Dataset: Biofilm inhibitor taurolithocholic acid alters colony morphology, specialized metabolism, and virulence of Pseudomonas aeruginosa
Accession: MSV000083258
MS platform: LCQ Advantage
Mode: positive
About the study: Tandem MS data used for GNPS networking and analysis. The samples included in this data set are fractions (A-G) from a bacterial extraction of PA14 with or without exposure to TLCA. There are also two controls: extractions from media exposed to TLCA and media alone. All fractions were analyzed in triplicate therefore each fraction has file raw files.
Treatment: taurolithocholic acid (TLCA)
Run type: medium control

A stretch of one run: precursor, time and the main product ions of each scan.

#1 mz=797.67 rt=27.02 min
STRONG, above 50% of base peak: [582.85	665.68	717.06]
MEDIUM, 15-50%: [753.39]
WEAK, below 15%: [668.09]

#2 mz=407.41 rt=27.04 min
STRONG, above 50% of base peak: [407.12]
MEDIUM, 15-50%: [226.61	278.51	294.63	344.38	388.70]
WEAK, below 15%: [195.75	241.59	360.90	374.85]

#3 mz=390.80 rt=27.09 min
STRONG, above 50% of base peak: [148.89	166.66	278.64]
MEDIUM, 15-50%: [260.37]
WEAK, below 15%: [112.57	162.87	165.95	180.61	259.47	277.56]

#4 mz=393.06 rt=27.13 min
STRONG, above 50% of base peak: [148.91	279.70]
MEDIUM, 15-50%: [149.89	166.66	167.71	260.40	261.34	278.73	280.62]
WEAK, below 15%: [150.86]

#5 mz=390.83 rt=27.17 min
STRONG, above 50% of base peak: [148.89	278.65]
MEDIUM, 15-50%: [166.67	260.43]
WEAK, below 15%: [112.58	162.90	180.58	277.95]

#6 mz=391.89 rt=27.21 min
STRONG, above 50% of base peak: [148.89	278.63]
MEDIUM, 15-50%: [166.67	260.42]
WEAK, below 15%: [112.58	162.90	180.54	259.52]

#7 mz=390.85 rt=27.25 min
STRONG, above 50% of base peak: [148.85	166.65	278.65]
MEDIUM, 15-50%: [260.36]
WEAK, below 15%: [112.49	162.90	180.63	390.81]

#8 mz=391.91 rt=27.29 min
STRONG, above 50% of base peak: [148.89	260.40	278.63]
MEDIUM, 15-50%: [166.67]
WEAK, below 15%: [112.50	162.85	180.68	258.76	259.52	279.71]

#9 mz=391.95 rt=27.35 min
STRONG, above 50% of base peak: [148.88	278.65]
MEDIUM, 15-50%: [166.68	260.41]
WEAK, below 15%: [112.40	162.86	180.54	259.49]

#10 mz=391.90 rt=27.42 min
STRONG, above 50% of base peak: [148.87	278.67]
MEDIUM, 15-50%: [166.64	260.43]
WEAK, below 15%: [112.62	162.90	180.65	259.09	259.70	277.93]

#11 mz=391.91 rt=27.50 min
STRONG, above 50% of base peak: [148.90	260.46	278.66]
MEDIUM, 15-50%: [166.62]
WEAK, below 15%: [112.42	162.85	167.70	180.70	258.27	259.67]

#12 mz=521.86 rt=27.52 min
STRONG, above 50% of base peak: [378.42	409.49	522.06]
MEDIUM, 15-50%: [298.57	300.57	301.29	374.49	395.82	408.70]
WEAK, below 15%: [460.30]

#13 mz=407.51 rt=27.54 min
STRONG, above 50% of base peak: [164.77	278.74	371.66	389.29	389.98	391.88]
MEDIUM, 15-50%: [224.59	236.09	349.64	386.63]

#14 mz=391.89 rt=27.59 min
STRONG, above 50% of base peak: [148.88	260.42	278.67]
MEDIUM, 15-50%: [166.71]
WEAK, below 15%: [112.47	162.84	180.75	259.38	278.04]

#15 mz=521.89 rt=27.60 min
STRONG, above 50% of base peak: [239.56	522.15]
MEDIUM, 15-50%: [222.00	312.53	405.67	409.56]
WEAK, below 15%: [297.64	399.99]

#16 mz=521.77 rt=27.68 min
STRONG, above 50% of base peak: [282.50	502.76]
MEDIUM, 15-50%: [242.85	298.35	377.61	409.65	424.38	503.37	504.51	506.86]

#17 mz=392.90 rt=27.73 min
STRONG, above 50% of base peak: [148.90	261.47	279.68]
MEDIUM, 15-50%: [149.89	166.73	167.64	260.50	278.75]
WEAK, below 15%: [259.62	280.70]

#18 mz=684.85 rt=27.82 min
STRONG, above 50% of base peak: [428.73]
MEDIUM, 15-50%: [358.41	429.74]
WEAK, below 15%: [354.79	359.45	371.98	444.68	459.74	460.46	461.38]

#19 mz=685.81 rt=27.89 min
STRONG, above 50% of base peak: [428.76	429.77]
MEDIUM, 15-50%: [358.51	359.52	430.69]
WEAK, below 15%: [354.77	355.71	360.45	460.74	462.34]

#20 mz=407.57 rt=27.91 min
STRONG, above 50% of base peak: [148.83	165.77	173.28	216.67	276.71	278.50	291.10	349.78	399.08]
MEDIUM, 15-50%: [274.84]

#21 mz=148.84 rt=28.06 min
STRONG, above 50% of base peak: [148.92]
WEAK, below 15%: [82.82	85.79	90.02	93.04	100.67	121.82	123.79	130.49]

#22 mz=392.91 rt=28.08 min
STRONG, above 50% of base peak: [148.93	279.63]
MEDIUM, 15-50%: [149.97	166.61	260.48	261.40	278.57]
WEAK, below 15%: [163.02	167.62	262.04]

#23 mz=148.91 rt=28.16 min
STRONG, above 50% of base peak: [148.85]
MEDIUM, 15-50%: [100.69]
WEAK, below 15%: [85.70	99.78	103.37	120.84	121.73	129.66	130.44	132.79]

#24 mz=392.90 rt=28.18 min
STRONG, above 50% of base peak: [148.87	261.48	279.61]
MEDIUM, 15-50%: [149.88	166.72	167.67	260.45	278.64]
WEAK, below 15%: [113.49	280.59]

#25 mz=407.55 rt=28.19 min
STRONG, above 50% of base peak: [164.64	388.85]
MEDIUM, 15-50%: [131.71	165.43	208.64	241.80	260.06	289.91	294.72	389.58]

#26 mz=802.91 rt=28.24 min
STRONG, above 50% of base peak: [429.78	517.76	635.82	699.15	753.82	769.74	771.59]
MEDIUM, 15-50%: [662.83	675.40	715.84]

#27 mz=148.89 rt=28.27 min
STRONG, above 50% of base peak: [148.85]
WEAK, below 15%: [112.38	116.03	129.55	132.89]

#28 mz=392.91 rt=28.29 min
STRONG, above 50% of base peak: [148.89	279.66]
MEDIUM, 15-50%: [149.95	166.67	167.71	260.46	261.36	278.72]
WEAK, below 15%: [112.43	280.66]

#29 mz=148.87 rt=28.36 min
STRONG, above 50% of base peak: [148.84]
WEAK, below 15%: [86.85	103.38	106.93	116.37	120.95	132.34	133.00	134.69]

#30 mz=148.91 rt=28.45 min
STRONG, above 50% of base peak: [148.86]
WEAK, below 15%: [93.07	104.72	106.80	107.83	116.46	120.67	122.22	130.87	132.84]

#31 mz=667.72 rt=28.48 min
STRONG, above 50% of base peak: [509.41	610.19	610.93	622.58	624.28]
MEDIUM, 15-50%: [515.07	562.72	636.66]
WEAK, below 15%: [639.66]

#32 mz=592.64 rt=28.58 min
STRONG, above 50% of base peak: [337.09	403.70	465.45	479.62	576.65]
MEDIUM, 15-50%: [310.31	350.63	451.61	453.19	578.72]

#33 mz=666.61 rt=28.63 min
STRONG, above 50% of base peak: [370.07	439.22	610.20]
MEDIUM, 15-50%: [310.96	458.55	539.18	565.82	597.23	666.51]
WEAK, below 15%: [568.17]

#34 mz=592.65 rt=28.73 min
STRONG, above 50% of base peak: [465.59	479.55	592.72]
MEDIUM, 15-50%: [262.73	323.22	331.07	435.46	516.48	563.92	578.66]

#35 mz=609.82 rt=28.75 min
STRONG, above 50% of base peak: [354.75]
MEDIUM, 15-50%: [284.68	298.59	386.40]
WEAK, below 15%: [238.38	268.89	370.72	372.35	576.60	609.59]

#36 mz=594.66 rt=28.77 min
STRONG, above 50% of base peak: [357.01	437.98	493.73	575.59]
MEDIUM, 15-50%: [451.49	465.66	467.19	562.36	564.97	580.02]

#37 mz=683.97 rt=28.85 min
STRONG, above 50% of base peak: [428.75]
MEDIUM, 15-50%: [358.54]
WEAK, below 15%: [354.79	357.88	372.53	460.06	460.69	683.78]

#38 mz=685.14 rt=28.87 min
STRONG, above 50% of base peak: [428.78	429.79]
MEDIUM, 15-50%: [354.83	358.62	359.58]
WEAK, below 15%: [355.78	372.53	460.36	461.39	684.85]

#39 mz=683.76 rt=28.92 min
STRONG, above 50% of base peak: [428.73]
MEDIUM, 15-50%: [358.34]
WEAK, below 15%: [284.74	298.53	354.78	372.50	444.68	460.41]

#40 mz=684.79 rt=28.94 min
STRONG, above 50% of base peak: [428.75]
MEDIUM, 15-50%: [358.48	429.75]
WEAK, below 15%: [298.71	354.85	359.49	386.24	444.54	461.52	666.50]

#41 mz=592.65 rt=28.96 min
STRONG, above 50% of base peak: [336.49	370.64	465.60	490.78	535.80	574.17	592.70]
MEDIUM, 15-50%: [479.38	576.92	590.85]

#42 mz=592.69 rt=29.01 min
STRONG, above 50% of base peak: [403.61	418.96	508.27	545.68	576.08	592.87]
MEDIUM, 15-50%: [421.40	504.58	556.88	578.26]

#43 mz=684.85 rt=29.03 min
STRONG, above 50% of base peak: [428.74]
MEDIUM, 15-50%: [354.71	358.41	429.78]
WEAK, below 15%: [298.43	355.78	359.50	444.69	446.33	460.41]

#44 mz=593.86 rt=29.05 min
STRONG, above 50% of base peak: [579.51	594.12]
MEDIUM, 15-50%: [235.65	267.87	373.88	405.64	512.10	516.99	560.77	576.96]

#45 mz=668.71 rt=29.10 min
STRONG, above 50% of base peak: [454.04	480.87	552.10	576.76]
MEDIUM, 15-50%: [578.96]

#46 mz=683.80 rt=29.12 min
STRONG, above 50% of base peak: [428.72]
MEDIUM, 15-50%: [358.39]
WEAK, below 15%: [268.79	284.64	298.45	340.97	354.82	372.56	460.45]

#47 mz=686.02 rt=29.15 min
STRONG, above 50% of base peak: [428.78	429.79	430.77]
MEDIUM, 15-50%: [358.42	359.49	360.50]
WEAK, below 15%: [354.91	355.86	461.45	685.91]

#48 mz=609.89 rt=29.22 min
STRONG, above 50% of base peak: [354.76]
WEAK, below 15%: [238.48	284.65	298.59	370.61	372.51	385.91	386.56	576.72	609.73]

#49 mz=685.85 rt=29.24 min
STRONG, above 50% of base peak: [428.79	429.82]
MEDIUM, 15-50%: [358.45	430.83]
WEAK, below 15%: [354.83	355.79	356.89	359.46	360.50	372.92]

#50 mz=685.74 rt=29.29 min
STRONG, above 50% of base peak: [428.82	429.78]
MEDIUM, 15-50%: [358.49	430.79]
WEAK, below 15%: [354.78	355.81	359.44	360.57	445.85	460.52]

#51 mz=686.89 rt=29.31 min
STRONG, above 50% of base peak: [430.74]
MEDIUM, 15-50%: [356.83	428.74	429.82]
WEAK, below 15%: [358.68	359.62	360.56	431.68	668.63	685.20]

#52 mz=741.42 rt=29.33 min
STRONG, above 50% of base peak: [516.69	531.02	583.30]
MEDIUM, 15-50%: [559.11	741.56]

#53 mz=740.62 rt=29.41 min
STRONG, above 50% of base peak: [740.70]
MEDIUM, 15-50%: [442.80	503.03	533.47	724.91	726.06]
WEAK, below 15%: [461.49	512.20]

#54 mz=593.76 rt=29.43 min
STRONG, above 50% of base peak: [224.74	421.23	480.96	558.24	562.73	564.68	578.00]
MEDIUM, 15-50%: [404.27	434.79	560.47]

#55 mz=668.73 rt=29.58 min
STRONG, above 50% of base peak: [510.91]
MEDIUM, 15-50%: [384.55	600.44	639.73]

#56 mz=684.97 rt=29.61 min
STRONG, above 50% of base peak: [428.77	429.77]
MEDIUM, 15-50%: [354.72	358.38	359.36]
WEAK, below 15%: [284.64	355.72	428.16	460.61	684.85]

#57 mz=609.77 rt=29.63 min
STRONG, above 50% of base peak: [354.76]
WEAK, below 15%: [238.15	266.78	284.64	297.91	298.54	370.64	386.35	576.60	592.43]

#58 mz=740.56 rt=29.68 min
STRONG, above 50% of base peak: [444.75	517.03	583.28]
MEDIUM, 15-50%: [518.60	581.82]

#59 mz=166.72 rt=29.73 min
STRONG, above 50% of base peak: [166.81]
MEDIUM, 15-50%: [119.87	148.68]
WEAK, below 15%: [83.70	104.72	106.60	120.72	138.59	149.77	165.12]

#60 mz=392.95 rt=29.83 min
STRONG, above 50% of base peak: [148.91	278.69	279.72]
MEDIUM, 15-50%: [150.00	166.65	260.44	261.56]
WEAK, below 15%: [150.96	167.65	280.77]

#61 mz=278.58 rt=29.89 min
STRONG, above 50% of base peak: [278.94]
MEDIUM, 15-50%: [148.97	165.87	166.58	204.49	259.83	260.94]
WEAK, below 15%: [112.36	192.51	236.97]

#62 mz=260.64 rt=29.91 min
STRONG, above 50% of base peak: [260.91]
WEAK, below 15%: [135.93	146.59	154.78	196.68	232.78	233.50	241.91	242.73	245.50]

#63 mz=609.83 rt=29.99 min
STRONG, above 50% of base peak: [354.76]
MEDIUM, 15-50%: [284.66]
WEAK, below 15%: [238.43	268.83	298.51	370.72	372.40	386.46	576.61	609.78]
